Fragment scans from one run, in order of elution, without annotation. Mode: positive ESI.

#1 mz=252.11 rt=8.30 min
233.131 107, 211.977 380, 204.104 319, 197.117 519, 195.101 245, 193.122 89, 193.085 93, 167.055 141, 149.045 96, 148.077 307, 146.081 956, 137.058 96, 136.062 254, 128.070 364, 123.080 507, 121.101 317, 119.086 116, 111.091 109, 109.101 143, 104.070 999, 98.984 114, 95.085 135, 93.070 87, 87.044 108, 73.028 96, 59.049 654, 57.070 111, 56.050 118

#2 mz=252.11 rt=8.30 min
211.977 652, 210.980 76, 204.104 245, 197.117 317, 195.100 89, 193.123 197, 193.084 112, 167.055 111, 148.078 299, 146.081 809, 141.055 83, 136.062 211, 135.117 75, 133.101 75, 128.070 308, 125.060 81, 123.116 94, 123.081 321, 123.042 242, 121.101 106, 113.060 105, 111.044 93, 109.101 117, 104.070 999, 98.060 93, 89.059 74, 59.049 526, 57.070 181

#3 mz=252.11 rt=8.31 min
211.977 472, 204.104 275, 197.117 362, 195.100 108, 193.123 211, 193.084 139, 167.056 130, 148.077 274, 146.081 994, 137.095 110, 136.061 230, 135.080 101, 128.071 299, 125.059 109, 123.116 113, 123.080 383, 123.042 123, 121.101 114, 117.091 113, 113.059 104, 111.044 101, 109.101 129, 104.070 999, 98.984 106, 95.086 108, 59.049 639, 57.070 132, 56.050 249

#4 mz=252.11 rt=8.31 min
211.977 653, 204.104 242, 197.118 357, 195.101 108, 193.084 201, 175.112 92, 167.055 198, 148.077 333, 146.081 750, 137.096 107, 136.062 178, 135.117 98, 135.080 85, 128.070 296, 123.080 377, 123.042 274, 121.101 196, 119.085 103, 113.059 199, 109.101 115, 107.085 95, 104.071 999, 98.984 210, 95.085 298, 87.044 91, 81.070 82, 59.049 664, 57.070 225

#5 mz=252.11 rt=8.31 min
211.977 823, 204.104 290, 197.117 267, 195.102 113, 193.122 118, 193.085 198, 175.111 101, 148.078 367, 147.117 96, 146.081 999, 136.062 317, 135.117 100, 133.101 238, 128.070 300, 125.059 131, 123.117 111, 123.080 289, 123.042 239, 113.059 207, 111.044 110, 109.101 245, 104.070 947, 95.086 221, 93.070 102, 83.085 112, 59.049 714, 57.070 125, 56.050 100

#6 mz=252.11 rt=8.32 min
235.169 112, 211.977 683, 204.104 264, 197.117 473, 195.101 273, 167.055 225, 148.077 476, 147.117 150, 146.081 919, 137.096 254, 136.062 350, 128.071 327, 123.117 132, 123.080 481, 123.042 245, 121.101 233, 113.060 124, 109.101 372, 107.085 233, 104.071 999, 98.984 119, 95.086 291, 87.044 116, 81.070 271, 59.049 695, 57.070 248, 57.034 135, 56.050 148

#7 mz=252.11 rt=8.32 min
211.977 296, 204.104 235, 197.118 236, 195.100 80, 193.122 105, 175.148 104, 167.056 109, 148.077 348, 146.081 911, 136.062 280, 128.071 309, 123.080 467, 123.042 101, 121.101 121, 113.060 213, 111.044 74, 109.101 100, 107.085 92, 104.071 999, 98.984 78, 98.060 99, 95.085 125, 85.076 86, 81.070 103, 59.049 434, 57.070 99, 57.034 117, 56.050 106

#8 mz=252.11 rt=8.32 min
235.169 89, 211.977 634, 204.104 218, 197.117 269, 195.101 107, 193.085 239, 175.112 93, 167.055 112, 149.096 78, 148.077 281, 146.081 999, 137.096 108, 136.062 187, 135.081 85, 133.101 107, 128.070 315, 123.116 86, 123.080 365, 121.101 88, 113.059 118, 111.044 79, 109.101 283, 104.070 889, 98.984 101, 95.085 107, 59.049 404, 57.034 80, 56.050 123

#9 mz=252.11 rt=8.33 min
233.130 90, 211.977 604, 204.103 243, 197.117 107, 195.100 125, 193.084 106, 179.067 93, 167.055 122, 148.077 353, 146.081 999, 137.096 214, 136.062 240, 128.070 315, 125.060 116, 123.080 364, 123.042 123, 122.081 84, 113.060 105, 109.101 126, 107.085 88, 104.070 887, 100.076 116, 98.984 117, 98.060 109, 97.065 110, 87.044 85, 73.028 93, 59.049 543

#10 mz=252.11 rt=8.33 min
235.133 96, 211.977 948, 204.105 248, 197.118 277, 195.100 168, 193.085 121, 177.090 90, 175.112 115, 167.056 111, 148.077 278, 146.081 999, 137.096 102, 136.062 205, 128.070 271, 123.080 459, 123.041 216, 121.101 185, 113.059 199, 111.081 94, 109.101 121, 107.085 102, 104.071 969, 98.060 217, 97.065 107, 95.085 210, 81.070 89, 59.049 519, 57.070 126

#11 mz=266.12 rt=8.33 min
226.001 855, 224.006 195, 209.078 156, 200.022 242, 198.007 446, 169.085 168, 164.049 214, 144.063 390, 135.117 162, 135.080 157, 134.081 162, 133.086 464, 132.065 453, 123.117 168, 123.080 598, 122.081 169, 121.101 404, 111.117 149, 109.101 408, 107.085 186, 104.070 215, 100.076 482, 95.085 247, 89.060 999, 81.070 237, 73.028 847, 59.049 181, 57.070 299

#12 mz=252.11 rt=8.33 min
235.170 143, 211.977 893, 210.979 110, 204.105 300, 197.117 343, 195.100 115, 193.123 125, 193.085 140, 177.127 116, 167.056 148, 148.077 269, 146.081 999, 136.062 244, 133.101 146, 128.071 316, 123.117 130, 123.080 504, 123.042 262, 121.101 139, 113.059 287, 111.080 110, 111.044 115, 109.101 269, 104.070 899, 100.075 260, 95.086 152, 59.049 675, 56.050 128

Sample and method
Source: Xenopus laevis
Instrument: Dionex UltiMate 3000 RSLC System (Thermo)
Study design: Genomic DNA from E. coli with (Dam+) or without (Dam-) adenine methyltransferase and from Xenopus laevis testes was analysed for N6-methyl-deoxyadenosine. Water controls and deoxyadenosine and methyl-deoxyadenosine standards were included.
Material: testes genomic DNA
Data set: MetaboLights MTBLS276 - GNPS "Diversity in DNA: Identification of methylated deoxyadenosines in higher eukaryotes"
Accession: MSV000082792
